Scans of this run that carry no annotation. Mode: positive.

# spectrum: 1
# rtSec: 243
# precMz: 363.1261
(105.026 100)|(164.076 86)|(289.071 60)|(163.070 59)|(265.069 55)|(267.048 48)|(307.087 47)|(107.046 32)
(105.066 28)|(243.097 27)|(193.116 26)|(205.049 25)|(174.072 24)|(205.120 24)|(215.015 22)|(152.055 21)
(285.073 20)|(109.061 20)

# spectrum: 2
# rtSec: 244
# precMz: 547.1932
(337.102 100)|(338.106 18)|(233.075 13)|(339.109 3)

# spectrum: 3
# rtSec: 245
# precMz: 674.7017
(365.137 100)|(163.069 82)|(337.104 41)|(335.179 28)|(130.059 18)|(361.201 14)|(159.086 14)|(244.129 13)
(136.072 13)|(149.057 13)|(382.169 12)|(302.824 11)|(108.049 11)|(83.037 10)|(361.159 10)|(183.098 10)
(360.120 10)|(201.121 10)

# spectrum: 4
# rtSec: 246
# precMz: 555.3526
(133.082 100)|(177.107 44)|(337.101 22)|(184.073 20)|(89.053 19)|(221.137 15)|(347.014 14)|(365.024 12)
(239.150 11)|(553.293 11)|(283.174 10)|(124.082 10)|(233.077 10)|(222.141 9)|(309.187 9)|(353.212 9)
(397.247 9)|(327.203 8)

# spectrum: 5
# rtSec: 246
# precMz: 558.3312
(133.082 100)|(177.109 52)|(337.105 51)|(351.173 28)|(124.075 18)|(353.209 16)|(233.071 16)|(221.130 15)
(305.158 14)|(89.051 14)|(283.173 14)|(349.196 13)|(175.109 12)|(347.189 12)|(351.213 12)|(184.072 12)
(338.100 11)|(349.154 11)

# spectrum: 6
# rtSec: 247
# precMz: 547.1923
(337.102 100)|(338.106 23)|(233.077 13)|(339.110 3)

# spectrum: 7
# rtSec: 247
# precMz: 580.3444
(133.082 100)|(337.102 69)|(267.156 50)|(177.111 48)|(265.142 42)|(89.054 34)|(338.105 31)|(210.113 21)
(283.177 19)|(166.093 19)|(221.139 14)|(351.211 11)|(188.096 11)|(467.656 10)|(247.136 9)|(196.080 9)
(371.246 9)|(327.213 9)

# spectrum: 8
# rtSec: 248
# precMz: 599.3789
(133.082 100)|(221.136 28)|(177.108 21)|(89.054 17)|(597.362 15)|(365.133 15)|(117.086 14)|(222.143 13)
(337.105 12)|(239.146 12)|(407.057 11)|(144.072 9)|(131.064 9)|(199.124 9)|(283.168 8)|(327.199 8)
(187.094 8)|(552.682 7)

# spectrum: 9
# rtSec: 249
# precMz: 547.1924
(337.102 100)|(338.106 23)|(233.074 12)

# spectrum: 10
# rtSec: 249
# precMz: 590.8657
(133.081 100)|(337.105 67)|(365.138 67)|(177.109 58)|(338.099 29)|(366.137 27)|(277.104 21)|(277.136 19)
(218.117 15)|(239.148 15)|(279.157 14)|(221.139 12)|(486.156 12)|(437.127 11)|(380.155 11)|(283.171 11)
(363.221 11)|(351.183 11)

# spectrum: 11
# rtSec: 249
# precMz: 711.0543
(365.134 100)|(366.139 69)|(120.077 22)|(133.097 21)|(337.101 21)|(211.142 18)|(632.343 16)|(366.219 15)
(167.108 15)|(351.202 15)|(494.267 14)|(497.291 14)|(385.252 13)|(615.342 13)|(439.243 13)|(134.070 12)
(516.118 11)|(261.051 11)

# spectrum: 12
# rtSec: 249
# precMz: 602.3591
(133.081 100)|(365.132 83)|(177.112 54)|(166.086 38)|(337.099 32)|(221.134 29)|(254.139 26)|(188.098 23)
(366.132 23)|(222.143 23)|(89.055 22)|(210.111 22)|(144.074 18)|(593.325 17)|(578.797 16)|(459.274 16)
(134.086 15)|(240.148 15)

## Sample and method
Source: Homo sapiens
Instrument: maXis
Study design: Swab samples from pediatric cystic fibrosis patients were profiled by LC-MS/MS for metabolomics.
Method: maXis LC-MS/MS
Clinical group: pediatric cystic fibrosis
Project: Pediatric CF samples
